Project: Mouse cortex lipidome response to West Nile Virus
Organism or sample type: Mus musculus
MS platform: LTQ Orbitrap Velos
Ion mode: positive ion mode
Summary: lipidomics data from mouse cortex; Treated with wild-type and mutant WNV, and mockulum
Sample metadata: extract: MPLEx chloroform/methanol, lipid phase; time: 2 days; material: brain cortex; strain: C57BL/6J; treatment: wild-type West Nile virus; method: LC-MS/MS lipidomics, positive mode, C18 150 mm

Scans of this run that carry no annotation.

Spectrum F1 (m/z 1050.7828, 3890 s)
1050.772:100 764.642:10 766.609:7 746.645:3 991.700:3 1032.867:2 1034.029:2 526.386:2 400.330:2 666.367:2 445.373:1 949.090:1 744.433:1 867.895:1 745.411:1 976.620:1 416.387:1 509.596:1 544.420:1 952.896:1 724.780:1 725.476:1

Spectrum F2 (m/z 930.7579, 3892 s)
912.700:100 893.651:48 871.731:37 680.238:35 507.383:25 913.682:24 448.514:23 692.386:22 463.329:22 380.947:21 845.848:19 833.415:13

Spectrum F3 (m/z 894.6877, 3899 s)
146.981:100 711.624:64 689.643:38 835.617:14 184.073:8 467.253:6 894.690:5 95.085:2 265.252:2 553.360:2 109.101:2 97.101:1

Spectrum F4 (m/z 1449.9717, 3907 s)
875.678:100 848.496:89 850.453:83 877.607:76 849.672:72 851.616:68 601.113:55 873.642:49 822.609:48 876.594:42 874.546:37 1390.130:33 823.594:29 872.529:29 852.560:27 898.561:27 1414.588:25 601.745:25 839.697:24 900.640:23 574.600:22 653.214:20

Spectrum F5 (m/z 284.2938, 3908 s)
266.329:100 248.225:48 268.133:21 214.219:15 267.225:12 167.111:10 149.186:10 241.288:9 238.226:8 88.071:7 222.793:6 192.174:5 81.040:4 168.117:4 126.167:4 83.986:3

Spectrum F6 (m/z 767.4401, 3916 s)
587.750:100 669.617:61 605.756:48 586.490:39 748.783:37 749.999:28 642.482:24 750.965:24 380.262:22 731.785:14 483.246:8 283.144:7 401.071:6

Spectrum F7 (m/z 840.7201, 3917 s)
822.819:100 655.552:74 777.870:65 742.560:47 455.383:35 781.450:34 753.533:34 782.545:32 553.736:28 660.834:25 581.458:15 208.088:14 633.599:13 572.711:13 423.968:12 657.466:12 823.690:12 678.655:11 779.055:11 763.365:11 477.466:11 686.141:11

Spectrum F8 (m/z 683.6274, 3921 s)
429.055:100 665.612:49 666.638:47 354.987:20 341.004:18 311.214:16 480.578:14 384.348:7 293.104:7 269.256:6 638.562:6 199.221:5 283.257:5 647.916:5 387.218:5 452.451:5 385.234:5 207.060:5 585.577:4 578.649:4 281.205:4 409.424:4

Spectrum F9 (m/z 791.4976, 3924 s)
612.625:100 651.541:65 264.284:43 630.823:31 614.576:23 774.707:23 762.602:6 600.805:4 536.115:3 553.389:3 694.860:3 750.045:3 385.359:3 691.615:3 613.238:3 427.407:3 673.491:2 708.948:2 508.531:2 297.242:2 184.120:2 522.449:2

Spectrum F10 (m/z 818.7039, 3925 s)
800.805:100 727.023:48 810.606:27 335.285:24 696.801:22 608.484:22 637.441:21 709.587:19 775.799:16 760.038:15 398.491:13 255.175:12 748.199:8 184.067:7 759.295:7

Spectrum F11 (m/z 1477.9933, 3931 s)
875.017:100 878.262:65 876.598:58 1093.903:57 1469.015:56 626.498:52 852.719:37 600.640:36 1461.265:34 1105.721:31 1460.160:30 1435.883:29 877.498:29 848.404:29 601.759:26 903.559:25 603.677:25 628.720:24 720.583:23 858.822:23 902.597:23 629.592:23

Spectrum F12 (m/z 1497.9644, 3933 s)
897.503:100 875.520:83 923.505:80 871.482:73 899.494:67 900.603:56 872.515:55 849.587:49 873.543:41 895.546:41 877.503:28 575.582:28 649.503:26 623.517:26 601.540:25 901.615:24 898.549:22 874.578:21 625.594:19 597.596:16 599.546:15 626.654:15

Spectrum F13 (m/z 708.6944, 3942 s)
551.328:100 607.390:60 495.264:50 663.451:16 184.072:4 439.197:3 531.425:2 645.041:2 148.859:2 103.924:2 95.957:2 214.871:2 264.171:1 699.857:1 599.837:1 105.958:1

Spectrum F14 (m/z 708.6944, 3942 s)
691.422:100 617.667:71 664.699:66 611.613:48 653.278:45 383.281:45 504.538:45 451.515:43 673.720:35 635.620:25 570.319:21 405.431:20 313.346:17 693.682:17 470.342:15 663.461:14 452.324:13 265.078:10 397.323:10 242.057:10 522.535:7 581.516:7

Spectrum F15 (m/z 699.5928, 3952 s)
429.308:100 357.294:53 681.715:43 375.237:15 681.022:5 269.328:5 385.409:2 430.307:2 325.334:2 411.290:1 195.155:1

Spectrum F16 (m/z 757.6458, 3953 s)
757.656:100 699.643:89 698.555:53 740.620:40 503.102:36 281.023:26 184.055:20 739.881:19 697.527:18 429.091:8 392.356:8 574.579:8 741.710:7 738.869:6 628.688:6 575.678:6 713.392:5 355.073:5 694.768:4 659.731:4 506.256:4 715.848:4

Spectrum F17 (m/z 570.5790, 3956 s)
423.441:100 409.354:84 199.081:43 553.591:32 395.326:29 185.102:27 525.531:23 213.125:21 552.801:16 461.565:6 507.346:5 409.971:3 424.099:2 551.757:2 514.221:2 396.293:2 371.226:2 534.599:2 444.463:2 227.208:1 453.460:1 379.328:1

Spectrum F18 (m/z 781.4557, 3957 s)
763.859:100 605.594:34 750.047:26 627.928:22 557.454:22 317.361:17 483.198:16 762.672:12 745.631:10

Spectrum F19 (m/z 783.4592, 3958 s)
766.367:100 409.425:80 407.335:76 408.381:45 389.408:40 391.410:34 724.532:26 390.460:20 340.059:16 342.041:12 765.077:11 600.578:9 184.072:8 410.170:6 479.587:5 603.499:5 185.114:4 557.582:3 643.161:3 392.322:3 621.597:3 249.271:3

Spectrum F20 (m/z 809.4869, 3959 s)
791.818:100 721.557:82 697.313:74 711.682:69 780.654:64 629.096:63 412.983:35 681.650:35 629.975:25 598.623:21 750.811:19 668.727:17

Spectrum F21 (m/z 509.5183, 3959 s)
455.455:100 454.476:31 435.468:18 434.422:6 417.495:3 437.489:3 419.463:3 453.691:2 456.225:2 433.505:2 416.513:1 210.210:1 436.308:1 185.204:1 224.258:1

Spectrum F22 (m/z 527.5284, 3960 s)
509.583:100 507.739:24 455.538:23 419.125:11 454.694:8 217.152:7 510.989:6 420.453:5 485.178:5 375.346:4 511.994:4 351.263:3 135.069:2 520.785:2

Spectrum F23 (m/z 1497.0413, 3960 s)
871.506:100 899.522:91 872.597:80 900.485:59 921.393:54 897.463:40 922.396:35 898.470:31 873.523:27 875.532:22 874.617:21 597.674:20 893.424:20 881.561:19 853.492:18 894.374:17 854.412:17 895.575:17 903.081:13 903.855:13 882.479:11 603.686:11

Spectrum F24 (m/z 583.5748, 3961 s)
486.891:100 306.095:72 493.476:66 527.544:52 529.403:42 440.182:41 229.253:35 519.333:25

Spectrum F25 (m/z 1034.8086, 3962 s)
627.592:100 1016.291:18 1017.157:11 628.635:10 405.344:9 341.304:9 430.173:7 884.927:5 724.513:5 850.692:5 431.289:4 1008.604:4 343.280:4 1001.666:4 1019.204:4 391.396:4 330.263:3 730.557:3 425.066:3 768.878:3 978.273:3 429.476:2

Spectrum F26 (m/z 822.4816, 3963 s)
757.923:100 804.758:56 642.598:43 698.999:32 570.358:29 741.013:29 645.009:28 530.444:27 294.161:18 465.547:18 781.297:15 660.965:11

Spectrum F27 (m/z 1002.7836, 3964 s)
764.693:100 985.075:89 993.567:83 941.787:76 928.152:67 576.277:62 997.369:42 912.628:38 973.966:37 922.476:28 563.773:28 785.798:25 959.888:24 835.776:22 495.015:22 590.604:22 987.021:21 464.494:20 944.812:14 698.337:14 862.605:13

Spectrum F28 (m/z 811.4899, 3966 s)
631.695:100 183.992:86 768.602:50 713.563:48 752.616:45 649.634:38 751.497:16 630.745:14 648.680:12 633.719:12 794.669:10 793.834:9 185.037:9 627.640:6 802.296:6 529.517:5 753.638:5 618.787:5 619.861:4 657.654:4 541.496:4 670.708:4

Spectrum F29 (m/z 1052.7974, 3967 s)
993.724:100 766.576:48 748.735:27 869.995:27 526.499:21 1035.051:18 992.758:16 866.782:15 544.603:13 426.307:13 402.344:12 470.453:12 1009.212:12 995.101:10 614.324:9 635.703:8 664.612:8 444.447:6 990.117:6 989.215:6 738.454:5 911.803:5

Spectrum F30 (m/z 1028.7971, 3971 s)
972.495:100 997.866:67 905.645:28 820.067:23 941.040:22 701.635:21 723.542:18 1012.122:17 973.478:16 390.416:16 999.802:14 1010.955:12 999.111:12 932.126:10 896.812:10 1010.147:9 878.451:9 418.328:7 881.943:5 949.052:5

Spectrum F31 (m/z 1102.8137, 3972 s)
774.579:100 792.798:94 1043.804:59 1085.216:51 972.580:38 550.338:38 919.467:36 468.329:34 563.622:28 718.681:28 660.048:25 348.408:24 1042.807:22 451.278:20 1039.669:17 490.507:17 715.512:17 494.447:13 1045.819:13 470.203:13 345.374:11 474.460:11

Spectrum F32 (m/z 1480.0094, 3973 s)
877.629:100 876.572:51 878.641:49 879.735:31 903.363:25 603.613:22 1462.149:22 602.462:21 874.555:19 852.482:17 851.662:16 875.462:15 604.610:13 601.556:12 1447.170:11 873.489:10 628.638:10 887.626:9 579.873:9 605.488:9 829.505:8 901.053:8

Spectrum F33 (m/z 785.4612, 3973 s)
726.228:100 767.418:72 407.682:52 409.425:52 743.083:35 390.310:34 183.932:29 768.154:27 411.454:19 536.640:18 642.616:17 688.774:17 335.266:16 726.895:15 768.768:15 699.620:14 435.440:14 776.763:13 493.826:13 410.390:12 264.267:11 321.381:9

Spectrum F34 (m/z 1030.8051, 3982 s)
1012.602:100 1015.815:82 847.880:63 958.131:56 1003.052:52 880.459:46 777.590:44 818.815:42 917.945:40 264.319:39 768.767:36 445.401:33 765.676:33 651.591:30 724.511:29 627.545:28 968.536:26 993.776:24 297.953:24 429.363:24 935.880:23 378.150:22

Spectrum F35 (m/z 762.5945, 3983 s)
183.995:100 185.018:9 744.436:5 551.957:3 745.483:3 365.253:3 621.574:2 510.399:2 524.455:2 736.164:2 719.604:2 525.481:2 746.132:1 733.337:1 636.882:1 726.807:1 612.490:1 535.668:1 717.788:1 478.454:1

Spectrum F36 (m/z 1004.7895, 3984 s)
987.103:100 959.875:45 946.258:41 644.469:35 769.863:32 611.705:30 969.181:28 986.324:25 620.319:23 369.109:22 977.492:21 959.100:20 963.361:20 295.369:17 989.196:16 597.631:14 776.521:13 321.145:13 739.572:13 471.720:12 749.521:12 988.478:11

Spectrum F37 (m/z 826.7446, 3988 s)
826.744:100 507.580:39 808.750:37 809.819:20 663.760:16 329.234:14 764.001:13 780.738:10 646.617:8 783.960:8 552.561:7 767.771:6 257.203:6 685.836:6 576.413:5 798.784:5 514.590:5 607.655:4 339.380:4 707.527:4 729.469:4 581.559:4

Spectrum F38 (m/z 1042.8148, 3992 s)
658.552:100 560.576:79 310.310:19 385.273:14 640.542:6 578.587:4 307.299:3 542.564:2 95.085:2 392.292:2 93.070:2 91.054:2 119.085:2 121.101:1 107.085:1 131.085:1 105.070:1 135.117:1 145.101:1

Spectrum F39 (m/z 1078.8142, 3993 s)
792.794:100 1061.145:89 980.741:43 1019.756:36 966.656:35 718.754:27 990.979:26 230.191:9

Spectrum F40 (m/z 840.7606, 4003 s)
655.744:100 823.248:42 707.617:31 504.254:29 781.728:27 492.497:27 445.735:26 835.107:24 343.250:22 763.763:22 823.867:19 677.621:18 285.329:17 584.400:16 808.757:16 480.152:12 778.821:11 507.818:10 556.179:9 809.611:8 502.257:8 425.291:7

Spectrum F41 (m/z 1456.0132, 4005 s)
852.579:100 851.564:94 850.568:73 878.659:70 880.632:67 879.669:65 605.712:33 1437.341:29 576.703:27 877.593:27 876.662:26 605.041:25 881.561:24 578.196:24 604.039:20 853.680:19 861.573:15 1438.092:15 1314.999:14 833.748:14 849.503:13 818.710:12

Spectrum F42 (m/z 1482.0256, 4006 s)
877.590:100 878.524:97 879.600:76 880.522:60 604.569:39 603.578:38 876.548:33 605.691:30 875.601:30 881.454:19 601.732:16 883.669:14 606.552:11 1464.169:10 903.715:9 602.670:9 918.492:8 861.539:7 831.027:7 1438.983:7 882.654:7 859.769:7

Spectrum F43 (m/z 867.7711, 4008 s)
849.933:100 541.557:22 850.829:19 808.342:14 478.930:14 611.696:12 570.013:11 836.792:10 821.704:10 687.778:9 723.635:9 649.693:9 589.616:8 683.492:8 685.683:8 471.334:8 847.819:8 791.457:7 451.458:7 421.173:7 832.023:6 499.682:6

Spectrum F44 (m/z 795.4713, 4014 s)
615.759:100 615.105:65 264.329:62 633.905:54 197.041:46 617.746:35 654.592:32 632.797:31 265.308:29 556.632:28 750.231:24 603.621:22 321.250:20 543.580:18 735.724:15 190.069:14 671.868:14 358.033:14 187.046:13 696.621:12 791.191:11 225.121:10

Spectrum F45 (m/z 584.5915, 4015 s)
567.479:100 568.636:47 514.373:46 477.472:43 269.191:40 308.109:34 529.552:33 566.801:32 399.397:27 429.365:26 475.542:25 502.511:22 206.166:22 515.615:22 264.167:21 228.254:19 463.455:18 548.537:15 505.461:15 156.119:14 263.185:14 445.402:13

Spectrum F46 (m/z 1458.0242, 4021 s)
1369.507:100 1398.491:95 1439.057:78 1308.161:71 877.654:70 1395.523:67 1414.974:62 1440.446:59 1414.074:53 807.923:48 1072.103:47 1204.915:32 603.535:30 589.405:24 454.248:21 881.697:12

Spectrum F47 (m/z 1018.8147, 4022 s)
658.658:100 1000.988:45 1001.915:14 991.836:12 659.578:11 611.643:11 578.713:10 599.325:10 976.732:9 409.182:6 682.729:6 247.310:6 894.808:6 992.664:5 361.375:5 823.702:5 927.625:5 532.524:4 537.664:4 347.211:4 862.798:4 655.520:4

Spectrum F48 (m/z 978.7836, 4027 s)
960.946:100 740.744:62 722.944:42 962.568:42 961.768:36 618.586:29 478.503:28 800.514:24 879.003:23 715.230:23 350.187:23 529.076:23 551.397:23 360.236:22 599.648:22 801.538:22 941.381:20 695.263:20 854.006:19 457.398:18 896.933:17 526.528:16

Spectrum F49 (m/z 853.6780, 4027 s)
835.798:100 836.688:71 795.700:41 479.449:39 781.808:24 283.251:22 791.156:21 711.838:19 461.299:19 719.192:18 755.696:18 645.430:18 717.697:18 547.485:18 597.570:17 588.164:16 635.435:15 285.207:15 537.848:15 705.609:14 770.599:14 818.704:14

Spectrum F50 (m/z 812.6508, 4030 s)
632.724:100 650.659:73 649.632:34 794.887:32 795.808:30 671.483:29 753.543:26 801.624:17 529.761:16 419.250:16 446.115:14 769.800:13 634.641:13 627.674:12 528.347:11 672.646:10 752.801:9 545.425:9 648.752:8 713.092:6 555.546:5 785.079:5

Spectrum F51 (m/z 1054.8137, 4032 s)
995.926:100 1036.328:75 871.972:22 1037.297:21 980.202:20 963.446:20 1012.320:17 714.621:14 890.539:13 951.034:11 431.971:10 739.527:9 383.380:7 261.081:5 921.166:5

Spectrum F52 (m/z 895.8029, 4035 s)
877.882:100 853.315:94 836.781:67 879.848:59 835.827:54 498.469:42 809.847:35 837.563:28 811.589:25 834.287:23 840.763:23 770.527:23 225.035:23 556.520:19 752.489:19 725.613:17 487.025:17 823.765:15 615.763:14 630.678:12 868.125:11 662.588:10

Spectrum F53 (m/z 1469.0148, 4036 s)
893.552:100 865.750:90 863.218:72 864.736:59 879.532:49 872.646:41 871.732:40 875.428:40 590.527:38 891.490:36 603.686:32 903.468:31 1078.572:30 876.498:29 894.693:28 1450.947:28 1327.375:27 605.057:25 1118.328:24 606.725:24 878.503:24 626.699:23

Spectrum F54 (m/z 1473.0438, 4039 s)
871.460:100 898.593:72 897.691:64 849.626:60 575.755:46 873.385:46 896.483:45 895.580:41 872.565:40 852.516:34 851.559:33 923.697:33 601.574:32 899.654:31 848.994:28 823.460:27 880.599:27 576.687:26 875.505:24 624.651:24 874.582:23 597.501:23

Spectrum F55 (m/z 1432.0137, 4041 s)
1377.076:100 783.866:66 1412.538:61 1382.655:60 1371.201:59 781.635:58 603.801:52 1379.414:40 881.566:35 1090.904:34 1025.190:29 796.371:20 762.773:15

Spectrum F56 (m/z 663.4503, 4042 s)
495.265:100 439.202:54 383.140:14 551.328:11 95.085:2 121.101:2 294.315:2 139.111:2 327.077:2 97.101:2 109.101:2 363.171:1

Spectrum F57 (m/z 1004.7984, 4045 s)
766.631:100 986.945:55 748.632:50 765.760:50 970.466:43 906.946:32 943.887:32 740.807:29 478.454:29 901.878:25 664.713:24 496.326:20 985.905:19 530.683:19 443.827:18 968.790:18 959.790:15 764.609:15 468.573:15 507.552:14 821.760:14 570.509:14

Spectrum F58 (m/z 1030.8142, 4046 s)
970.881:100 846.922:38 758.774:31 1013.189:30 621.646:29 746.477:29 809.797:28 994.694:28 747.368:28 444.166:22 504.325:18 947.889:17 944.928:15 573.568:15 863.849:13 992.362:13 975.702:13 748.685:12 837.734:12 379.288:12 603.767:11 794.520:11

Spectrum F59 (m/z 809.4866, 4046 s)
629.624:100 647.616:39 628.869:30 631.713:30 791.993:29 646.744:18 557.050:17 649.608:12 722.446:11 711.724:9 656.115:8 773.746:7 347.268:6 412.151:6 306.202:6 269.162:6 729.789:6 753.713:6 789.804:5 265.135:5 363.040:3 215.133:2

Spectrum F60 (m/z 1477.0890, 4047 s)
875.523:100 899.492:97 876.534:90 900.503:85 851.520:77 873.493:68 874.505:65 852.529:58 877.551:50 878.575:45 901.530:38 601.545:35 577.514:34 849.646:32 902.599:29 578.466:29 850.714:27 603.567:26 602.532:24 625.565:18 626.557:16 575.497:15
